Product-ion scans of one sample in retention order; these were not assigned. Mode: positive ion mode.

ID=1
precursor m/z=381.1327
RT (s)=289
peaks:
81.0715 = 239
95.0861 = 124
105.0368 = 139
133.0179 = 115
138.0569 = 106
151.0463 = 106
151.1162 = 112
159.0357 = 118
168.0906 = 133
173.1553 = 159
179.1118 = 144
181.0558 = 124
194.1090 = 106
195.1059 = 118
205.0470 = 200
212.1034 = 130
228.1416 = 118
229.1110 = 286
245.1075 = 159
308.2186 = 118
341.1674 = 106
341.2257 = 124
350.1793 = 144
353.1928 = 112
361.2037 = 183
371.1611 = 136
379.2484 = 171
381.1291 = 999

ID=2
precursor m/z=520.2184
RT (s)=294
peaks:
105.0340 = 184
125.0013 = 32
149.0600 = 999
150.0627 = 93
184.0703 = 37
193.0877 = 223
194.0850 = 60
293.1072 = 61
337.1375 = 50
397.2135 = 42

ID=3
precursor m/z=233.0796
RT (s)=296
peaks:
105.0339 = 95
107.0829 = 115
116.9701 = 55
118.9631 = 95
124.9901 = 262
132.0061 = 135
144.0052 = 163
147.1182 = 87
156.1009 = 44
166.9918 = 103
180.1726 = 48
199.0384 = 91
224.0571 = 107
227.0443 = 159
233.0822 = 999

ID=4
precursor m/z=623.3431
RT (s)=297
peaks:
116.1019 = 108
152.0597 = 112
211.1206 = 100
212.9128 = 145
223.9395 = 96
226.9178 = 143
227.1241 = 112
243.9407 = 100
245.9361 = 388
248.9174 = 187
250.9113 = 170
267.9498 = 164
289.9416 = 129
311.1242 = 208
311.9440 = 131
325.1894 = 164
333.9443 = 98
337.1071 = 355
338.1048 = 112
345.0806 = 102
349.9654 = 129
371.0799 = 98
413.9797 = 98
477.9847 = 183
484.7993 = 104
540.0060 = 309
621.3307 = 118
623.3397 = 999

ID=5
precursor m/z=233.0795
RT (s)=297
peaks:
118.0721 = 80
119.0883 = 72
125.9879 = 85
160.0305 = 59
165.0951 = 102
168.0404 = 48
176.0540 = 80
179.1048 = 35
189.1586 = 78
192.9922 = 78
199.0262 = 80
200.0371 = 72
205.0859 = 82
209.1120 = 111
217.1519 = 50
218.0672 = 104
220.1767 = 91
221.1516 = 67
222.1035 = 87
233.0810 = 999

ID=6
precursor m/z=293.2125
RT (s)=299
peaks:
81.0717 = 161
95.0478 = 218
97.0991 = 141
117.0690 = 125
121.0659 = 524
136.9310 = 129
149.0938 = 133
151.1124 = 588
155.0979 = 169
164.1144 = 141
165.1322 = 117
166.1272 = 141
180.1473 = 153
181.0891 = 165
197.0162 = 177
201.1626 = 145
204.0492 = 177
209.1182 = 157
215.0267 = 125
221.0826 = 117
247.1190 = 121
249.1766 = 193
251.0183 = 133
253.1365 = 242
258.0878 = 169
261.0725 = 145
277.1915 = 129
293.2100 = 999

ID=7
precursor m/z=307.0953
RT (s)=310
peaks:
81.0606 = 114
84.9593 = 114
97.0454 = 97
97.0646 = 231
105.0368 = 120
118.9400 = 120
119.0850 = 140
121.1003 = 166
145.9760 = 117
149.0505 = 97
163.0782 = 685
167.0843 = 103
180.0906 = 148
181.0445 = 97
184.0781 = 208
184.9877 = 108
216.8768 = 106
221.1242 = 128
228.9738 = 103
230.0212 = 131
233.0911 = 97
233.2322 = 97
245.1971 = 168
256.1378 = 97
290.7941 = 128
291.1974 = 348
305.1985 = 166
307.0975 = 999

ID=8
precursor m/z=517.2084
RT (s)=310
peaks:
104.1071 = 113
105.0335 = 90
113.0611 = 48
149.0602 = 999
150.0608 = 38
193.0865 = 106
233.0798 = 101
351.1460 = 65
459.2549 = 51

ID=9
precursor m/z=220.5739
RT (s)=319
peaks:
81.0321 = 170
85.0260 = 102
103.0041 = 71
105.0340 = 999
106.0395 = 66
128.9470 = 69
130.9764 = 98
136.9647 = 69
155.0208 = 71
157.1075 = 71
160.9870 = 114
164.9892 = 83
165.0582 = 75
168.9937 = 100
179.0169 = 106
183.0320 = 69
184.1801 = 83
191.9961 = 75
193.0436 = 110
193.1370 = 118
197.0111 = 139
198.0178 = 87
200.9891 = 156
209.0129 = 69
209.0699 = 75
215.0234 = 461
216.1184 = 77
218.0626 = 77

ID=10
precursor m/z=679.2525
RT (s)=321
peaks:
130.9286 = 40
132.0920 = 32
144.0015 = 31
149.0943 = 55
162.1303 = 39
177.0125 = 35
205.0148 = 34
226.0915 = 33
271.1756 = 33
305.1809 = 36
307.1715 = 36
309.1726 = 36
321.2205 = 37
328.2318 = 33
337.1073 = 999
337.2407 = 80
337.6646 = 42
338.0732 = 42
338.1073 = 122
365.1387 = 636
365.1968 = 37
366.1413 = 136
367.1797 = 44
377.2006 = 34
377.3359 = 35
495.2695 = 47
574.3206 = 36
663.3430 = 44

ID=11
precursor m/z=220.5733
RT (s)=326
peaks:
77.0405 = 140
95.0491 = 92
105.0327 = 999
106.0378 = 110
108.9738 = 60
109.1011 = 61
117.0011 = 115
129.8350 = 63
132.9732 = 98
137.9770 = 43
154.9976 = 54
155.9882 = 59
160.9913 = 162
161.0966 = 42
163.0763 = 64
164.9867 = 42
167.9989 = 49
170.9912 = 101
178.9681 = 66
179.0035 = 336
180.0026 = 45
180.9941 = 45
194.0848 = 49
197.0121 = 84
199.0320 = 42
200.9872 = 40
202.0179 = 40
215.0238 = 377

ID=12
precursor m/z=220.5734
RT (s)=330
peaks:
77.0385 = 71
105.0337 = 999
107.0382 = 62
123.0288 = 34
126.9874 = 34
130.9747 = 49
145.0668 = 36
150.9870 = 87
156.9677 = 35
160.9899 = 187
161.0979 = 30
163.0736 = 162
178.0092 = 31
179.0031 = 201
181.0164 = 35
189.1233 = 32
196.1311 = 50
197.0133 = 253
198.0163 = 45
198.9650 = 37
207.9584 = 32
211.9794 = 34
215.0235 = 162
219.0271 = 30

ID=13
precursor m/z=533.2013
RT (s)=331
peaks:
105.0337 = 277
106.0373 = 40
160.9919 = 77
163.0765 = 225
164.0779 = 41
179.0032 = 83
197.0133 = 79
215.0226 = 47
301.1102 = 193
362.1283 = 999
363.1313 = 81
399.1143 = 40
503.1379 = 115
504.1349 = 34
521.1560 = 30

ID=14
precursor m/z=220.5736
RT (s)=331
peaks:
76.9531 = 37
77.0380 = 130
81.0708 = 32
93.0002 = 95
95.0498 = 46
105.0337 = 999
106.0374 = 82
126.9920 = 39
147.9818 = 48
149.9902 = 32
150.9829 = 74
160.9912 = 145
161.9921 = 72
162.1058 = 34
163.0745 = 192
163.9805 = 37
165.9679 = 32
165.9832 = 46
168.0051 = 43
169.0582 = 41
179.0038 = 374
181.0070 = 36
194.0260 = 67
194.9751 = 47
196.9787 = 33
197.0150 = 139
209.0681 = 55
215.0274 = 218

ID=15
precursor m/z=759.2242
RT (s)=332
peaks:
89.0614 = 54
99.0813 = 49
105.0338 = 183
133.0863 = 33
160.9906 = 223
163.0773 = 180
179.0043 = 149
197.0137 = 194
215.0238 = 192
313.0532 = 51
319.0540 = 86
381.1020 = 111
382.1075 = 35
399.1142 = 185
400.1255 = 65
417.0774 = 122
419.0730 = 48
421.2331 = 55
435.0915 = 999
436.0922 = 238
437.0850 = 329
438.0873 = 96

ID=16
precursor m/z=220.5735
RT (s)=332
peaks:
77.0392 = 259
81.0321 = 55
84.9744 = 54
90.9469 = 37
105.0332 = 999
106.0383 = 98
118.9792 = 36
128.9645 = 43
130.9640 = 39
132.9777 = 66
148.0700 = 77
150.9857 = 105
153.9969 = 42
160.9912 = 96
163.0784 = 78
165.9949 = 72
168.0013 = 37
176.0145 = 44
179.0012 = 228
185.1373 = 38
195.0045 = 39
197.0136 = 135
198.0212 = 41
203.0091 = 38
209.0642 = 82
215.0251 = 293
216.0320 = 86
217.0342 = 39

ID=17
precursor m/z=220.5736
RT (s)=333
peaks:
77.0380 = 170
81.0329 = 89
82.9808 = 32
95.0519 = 54
105.0344 = 999
106.0372 = 145
107.0380 = 44
110.9571 = 47
118.0689 = 57
119.0493 = 71
132.9673 = 33
132.9878 = 39
160.9335 = 55
163.0055 = 32
163.0769 = 36
168.0116 = 47
179.0048 = 288
179.9614 = 43
182.9763 = 32
194.0204 = 44
197.0107 = 178
197.9879 = 50
198.0202 = 32
208.9633 = 34
209.0245 = 38
209.0648 = 50
215.0206 = 60
219.0162 = 39

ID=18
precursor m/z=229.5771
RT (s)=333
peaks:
77.0403 = 137
97.0490 = 129
102.9687 = 109
103.9496 = 60
105.0348 = 999
116.9755 = 74
116.9995 = 60
118.0042 = 72
119.0267 = 120
132.9637 = 69
135.9723 = 106
160.9913 = 60
161.0256 = 169
163.0736 = 143
165.0050 = 89
168.0044 = 72
173.0606 = 54
179.0010 = 395
181.9549 = 69
190.0424 = 77
191.0849 = 60
195.0779 = 132
197.0166 = 381
199.9875 = 80
202.0193 = 72
209.0647 = 200
215.0289 = 266
217.0232 = 66

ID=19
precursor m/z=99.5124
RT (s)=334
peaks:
79.0191 = 248
81.0344 = 274
87.0043 = 547
88.0042 = 999
96.0099 = 223
98.0053 = 776

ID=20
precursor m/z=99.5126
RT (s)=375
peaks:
78.9815 = 133
79.0021 = 91
83.9636 = 130
86.9997 = 65
88.0028 = 263
89.0031 = 133
96.0064 = 120
97.0098 = 999
98.0078 = 389

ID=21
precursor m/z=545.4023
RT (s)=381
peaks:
113.9680 = 32
125.0211 = 27
133.9678 = 26
154.0192 = 26
173.0128 = 26
181.1327 = 21
212.9209 = 24
223.0968 = 37
233.0845 = 24
241.1592 = 34
279.1937 = 28
286.0150 = 21
328.1891 = 28
329.2061 = 22
332.3128 = 28
345.1542 = 38
385.1778 = 22
412.3203 = 28
449.1008 = 26
466.3261 = 25
470.1881 = 30
471.2242 = 26
485.3150 = 50
487.3538 = 32
492.1896 = 22
520.8210 = 22
541.8525 = 30
545.4020 = 999

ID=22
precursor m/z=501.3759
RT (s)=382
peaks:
87.0384 = 38
91.0544 = 29
156.0909 = 37
187.0989 = 31
196.1110 = 32
238.0440 = 31
258.9953 = 61
276.1654 = 29
285.2045 = 39
294.9859 = 28
301.1359 = 35
303.8126 = 32
303.9686 = 28
397.1742 = 36
397.3053 = 30
415.1849 = 119
417.1815 = 28
418.6533 = 34
419.3115 = 29
433.1975 = 148
434.1967 = 48
451.2125 = 99
455.2589 = 35
485.2805 = 27
499.1081 = 29
499.3213 = 28
499.5049 = 36
501.3776 = 999

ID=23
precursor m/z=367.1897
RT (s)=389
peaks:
116.9745 = 226
128.0001 = 101
128.9660 = 87
128.9820 = 88
140.9856 = 110
142.9971 = 91
144.9956 = 83
145.0172 = 87
156.9810 = 130
173.0122 = 253
174.9898 = 344
176.9821 = 84
178.9819 = 101
184.9791 = 80
187.0236 = 88
189.0065 = 148
191.0222 = 156
229.0721 = 90
283.1071 = 99
285.1425 = 121
303.1449 = 347
305.1545 = 145
321.1665 = 484
339.1674 = 908
341.1705 = 154
342.1688 = 88
344.1725 = 126
365.1385 = 999

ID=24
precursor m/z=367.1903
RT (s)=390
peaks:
124.9706 = 76
131.0057 = 74
140.9910 = 64
143.0029 = 127
143.9716 = 91
154.9858 = 76
156.9904 = 95
171.0358 = 66
171.9850 = 59
172.9684 = 62
173.0105 = 144
174.9895 = 102
184.9872 = 72
189.0062 = 128
195.0672 = 66
198.9999 = 92
199.0316 = 80
285.1422 = 132
303.1505 = 243
319.1577 = 99
321.1508 = 103
323.1557 = 96
334.1500 = 71
339.1713 = 413
341.1659 = 205
344.1766 = 68
346.1691 = 75
365.1383 = 999

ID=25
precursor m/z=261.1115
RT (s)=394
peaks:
95.0132 = 59
95.0482 = 121
109.1024 = 81
117.0679 = 74
131.0854 = 57
143.9903 = 52
159.9495 = 95
164.1401 = 55
181.9527 = 81
183.0283 = 95
206.0116 = 52
210.9967 = 71
219.8798 = 38
237.9987 = 57
254.9169 = 45
261.1129 = 999

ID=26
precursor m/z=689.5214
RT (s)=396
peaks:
95.0858 = 55
148.9742 = 35
166.9854 = 48
208.9962 = 99
239.2386 = 64
240.1308 = 120
241.0223 = 117
241.1280 = 45
243.0198 = 45
313.2750 = 57
353.2668 = 31
354.2711 = 48
355.2766 = 39
357.7465 = 60
358.2458 = 78
359.2454 = 999
359.7466 = 422
360.2449 = 429
360.7443 = 172
361.2422 = 84
405.2142 = 97
407.2118 = 47
479.2546 = 45

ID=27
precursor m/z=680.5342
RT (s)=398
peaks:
350.2590 = 157
350.7608 = 61
353.2681 = 999
354.2717 = 157

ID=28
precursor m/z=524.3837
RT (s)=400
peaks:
81.0713 = 296
83.0847 = 228
95.0850 = 329
150.9905 = 167
166.9851 = 169
168.9824 = 146
169.0015 = 138
178.9869 = 180
185.0121 = 195
208.9955 = 147
221.2276 = 123
239.2389 = 418
240.1302 = 929
241.0177 = 354
241.1248 = 501
242.1273 = 142
243.0251 = 121
313.2788 = 147
314.1753 = 249
350.2620 = 152
359.2459 = 999
359.7469 = 254
360.2469 = 352
360.7520 = 228
405.2108 = 383
479.2547 = 349
480.2551 = 129
481.2523 = 180

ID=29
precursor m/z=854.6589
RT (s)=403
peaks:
83.0853 = 45
85.1019 = 45
95.0848 = 93
208.9949 = 42
239.2390 = 182
241.0234 = 88
313.2748 = 358
314.2777 = 59
331.2861 = 91
332.2902 = 41
359.2452 = 999
359.7478 = 427
360.2442 = 421
360.7456 = 194
361.2430 = 88
387.2020 = 57
405.2144 = 296
406.2178 = 76
407.2119 = 81
461.2394 = 52
479.2522 = 61
524.3839 = 206
524.8832 = 158
525.3826 = 105
525.8837 = 77
717.4789 = 122
718.4829 = 41
719.4821 = 56

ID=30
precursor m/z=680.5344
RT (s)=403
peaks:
350.2587 = 107
350.7605 = 42
353.2677 = 999
354.2705 = 142

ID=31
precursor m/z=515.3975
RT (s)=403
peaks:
95.0863 = 44
112.0289 = 60
131.0022 = 54
149.0143 = 78
223.0501 = 58
231.1430 = 63
295.1985 = 100
313.2047 = 99
331.2108 = 67
350.2585 = 999
350.7613 = 542
351.2595 = 100
359.2608 = 66
387.2412 = 43
515.3967 = 42

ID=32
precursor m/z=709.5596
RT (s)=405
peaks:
353.2684 = 999
354.2693 = 173
379.2842 = 892
380.2866 = 208

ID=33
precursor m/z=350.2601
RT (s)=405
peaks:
83.0827 = 168
85.0988 = 258
95.0818 = 138
95.0912 = 164
99.0827 = 142
109.1007 = 177
112.0329 = 271
112.9944 = 181
123.1185 = 151
124.1215 = 146
135.1173 = 194
163.9763 = 207
190.0422 = 112
192.1105 = 116
197.0126 = 164
208.0984 = 121
231.1418 = 624
239.2388 = 999
240.2487 = 121
257.2494 = 207
287.0382 = 134
295.2002 = 306
313.1998 = 168
313.2782 = 517
314.2818 = 267
315.2887 = 103
324.1179 = 138
350.2639 = 297

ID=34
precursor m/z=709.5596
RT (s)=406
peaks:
131.0000 = 37
353.2680 = 999
354.2707 = 183
363.2673 = 97
363.7651 = 40
379.2833 = 787
380.2871 = 192
381.2882 = 40

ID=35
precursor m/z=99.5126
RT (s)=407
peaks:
79.9964 = 260
87.0025 = 185
88.0041 = 310
89.0019 = 113
89.9987 = 56
96.0021 = 103
97.0094 = 999
98.0059 = 254

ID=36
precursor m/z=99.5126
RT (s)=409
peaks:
78.9972 = 138
79.0164 = 69
79.9981 = 67
81.0679 = 81
84.9172 = 89
87.0068 = 65
88.0050 = 436
88.0239 = 60
90.9454 = 60
97.0096 = 999
97.9999 = 83

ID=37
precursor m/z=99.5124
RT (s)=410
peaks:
79.9942 = 139
88.0059 = 345
88.9996 = 139
97.0100 = 999
97.1324 = 153
98.0073 = 43

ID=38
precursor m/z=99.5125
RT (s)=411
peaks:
76.9352 = 140
78.9988 = 148
79.9958 = 70
80.9746 = 117
87.0092 = 123
88.0043 = 229
89.0060 = 117
90.0011 = 95
93.0015 = 126
97.0092 = 999
98.0031 = 39

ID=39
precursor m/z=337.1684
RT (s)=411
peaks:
131.0014 = 139
140.9849 = 431
142.9802 = 151
143.0026 = 154
152.9931 = 131
154.9639 = 86
155.0019 = 99
157.0175 = 131
166.9978 = 141
167.0405 = 89
171.0035 = 101
174.9910 = 371
184.9830 = 86
185.0143 = 209
189.0070 = 337
190.9987 = 120
199.0024 = 145
199.0283 = 125
203.0201 = 161
211.0261 = 131
217.0399 = 89
225.0423 = 240
227.0411 = 126
239.0621 = 211
241.0562 = 116
333.1394 = 106
335.1558 = 218
337.1707 = 999

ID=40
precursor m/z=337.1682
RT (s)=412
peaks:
131.0007 = 211
140.9866 = 292
143.0004 = 233
150.9808 = 106
152.9950 = 225
154.9998 = 202
157.0163 = 177
164.9991 = 161
167.0033 = 198
167.0388 = 203
169.0162 = 137
170.9981 = 270
174.9917 = 320
176.9913 = 138
182.9992 = 133
183.0309 = 161
184.9893 = 152
185.0097 = 269
189.0088 = 482
191.0028 = 204
195.0296 = 130
203.0221 = 401
207.0670 = 120
225.0443 = 326
239.0608 = 192
243.0526 = 124
335.1576 = 148
337.1682 = 999

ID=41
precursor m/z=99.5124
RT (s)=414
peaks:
88.0050 = 340
89.0033 = 86
97.0094 = 999
98.0098 = 65

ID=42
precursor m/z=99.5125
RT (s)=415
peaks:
79.0000 = 242
88.0039 = 419
89.0035 = 95
90.9455 = 40
91.0061 = 32
96.0142 = 50
97.0099 = 999
98.0065 = 141

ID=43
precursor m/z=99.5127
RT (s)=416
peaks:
78.9994 = 179
79.9959 = 62
82.9867 = 63
88.0054 = 932
89.0021 = 178
92.9505 = 32
96.0087 = 124
97.0101 = 999
97.0346 = 49
98.0082 = 448

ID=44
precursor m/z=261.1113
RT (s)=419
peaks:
76.9320 = 52
81.0666 = 89
83.0850 = 47
95.0843 = 95
115.9635 = 118
123.1199 = 46
129.9737 = 53
142.9830 = 50
148.9683 = 49
152.9472 = 53
157.0170 = 50
157.9772 = 59
160.9644 = 49
170.9927 = 60
190.0013 = 372
192.1150 = 49
208.0125 = 62
211.1444 = 53
219.9034 = 46
220.9028 = 42
231.8838 = 42
233.8958 = 92
235.1665 = 47
238.0049 = 49
238.8951 = 47
245.2251 = 75
253.2648 = 73
261.1124 = 999

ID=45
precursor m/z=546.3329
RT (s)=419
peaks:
95.0081 = 162
115.9662 = 197
159.0285 = 127
165.0685 = 369
193.1171 = 121
223.1038 = 146
259.9156 = 111
263.0479 = 799
264.0521 = 156
281.0583 = 121
319.1071 = 274
320.1128 = 134
332.7321 = 140
337.1198 = 118
368.1434 = 118
375.1798 = 569
377.1774 = 153
418.0318 = 115
431.2370 = 703
432.2460 = 309
442.0626 = 134
464.0981 = 130
476.5461 = 115
487.2975 = 999
488.2985 = 130
489.3022 = 127
522.2975 = 140
544.3911 = 200

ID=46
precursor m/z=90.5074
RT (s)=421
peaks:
79.0213 = 408
85.0238 = 360
87.0025 = 224
88.0058 = 999
88.0242 = 312

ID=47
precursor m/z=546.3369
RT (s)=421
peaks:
115.9647 = 291
117.9598 = 224
165.0730 = 252
165.9814 = 165
168.0040 = 153
183.0803 = 142
191.0707 = 142
212.9184 = 197
215.1342 = 201
246.9231 = 145
263.0486 = 492
264.0526 = 311
277.1841 = 181
289.1508 = 142
319.1142 = 433
375.0977 = 157
375.1695 = 354
377.3096 = 165
382.8216 = 153
431.2349 = 850
432.2321 = 224
433.2603 = 205
461.4239 = 157
487.2969 = 999
487.3671 = 157
488.2959 = 145
527.9918 = 224
536.9963 = 177

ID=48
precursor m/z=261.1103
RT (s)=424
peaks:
81.0685 = 236
90.9576 = 84
95.0864 = 145
116.0722 = 179
116.9508 = 137
135.9717 = 187
150.0809 = 126
152.9810 = 160
157.0370 = 126
161.0811 = 130
176.9886 = 76
187.0286 = 95
189.9986 = 92
202.8694 = 92
212.8647 = 133
224.8719 = 99
225.8771 = 76
226.0356 = 137
227.8747 = 84
230.8973 = 80
232.8848 = 99
233.8492 = 172
233.8991 = 130
243.8965 = 72
245.2276 = 122
252.8702 = 95
258.8893 = 149
261.1118 = 999

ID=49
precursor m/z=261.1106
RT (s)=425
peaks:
115.0381 = 70
116.9748 = 114
117.9762 = 89
125.0216 = 111
139.0739 = 101
142.0757 = 82
159.0019 = 73
176.9849 = 108
189.9935 = 67
191.8895 = 89
191.9914 = 63
193.1959 = 105
202.8669 = 298
205.9986 = 108
210.8804 = 105
217.8651 = 98
256.8857 = 79
261.1143 = 999

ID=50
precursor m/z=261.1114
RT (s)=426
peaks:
77.0043 = 69
80.9509 = 73
97.1006 = 63
99.9671 = 47
117.9574 = 63
124.1281 = 55
126.9744 = 73
131.0349 = 63
147.0636 = 83
148.9586 = 69
151.1497 = 45
171.0005 = 47
176.9876 = 71
179.1464 = 102
183.0904 = 61
187.0034 = 116
190.0001 = 47
196.0038 = 71
214.0174 = 87
219.1704 = 61
225.0965 = 53
233.9044 = 96
236.8836 = 65
237.8973 = 37
246.9093 = 128
256.8976 = 49
261.1096 = 999

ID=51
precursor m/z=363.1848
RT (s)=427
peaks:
80.0202 = 412
95.0895 = 412
114.9671 = 381
130.9974 = 381
140.9849 = 999
142.9842 = 453
143.0034 = 669
145.0004 = 422
161.9680 = 391
170.9919 = 422
177.0039 = 463
183.0145 = 381
189.0058 = 906
195.0098 = 391
199.0088 = 433
204.9723 = 536
210.9883 = 453
211.0250 = 752
213.0448 = 639
215.0373 = 896
229.0366 = 463
239.0557 = 587
265.0773 = 402
267.0898 = 474
315.1491 = 402
330.0821 = 515
361.1833 = 402
361.2253 = 556

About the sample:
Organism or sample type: Homo sapiens
Acquired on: maXis
Run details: material: stool; cesarean delivery: Yes; extract: 90% ethanol; treatment: antibiotic use: <1 month; clinical group: rotavirus vaccine responder
Dataset: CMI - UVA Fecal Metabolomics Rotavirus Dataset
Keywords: CMI, GNPS, Fecal, Metabolomics
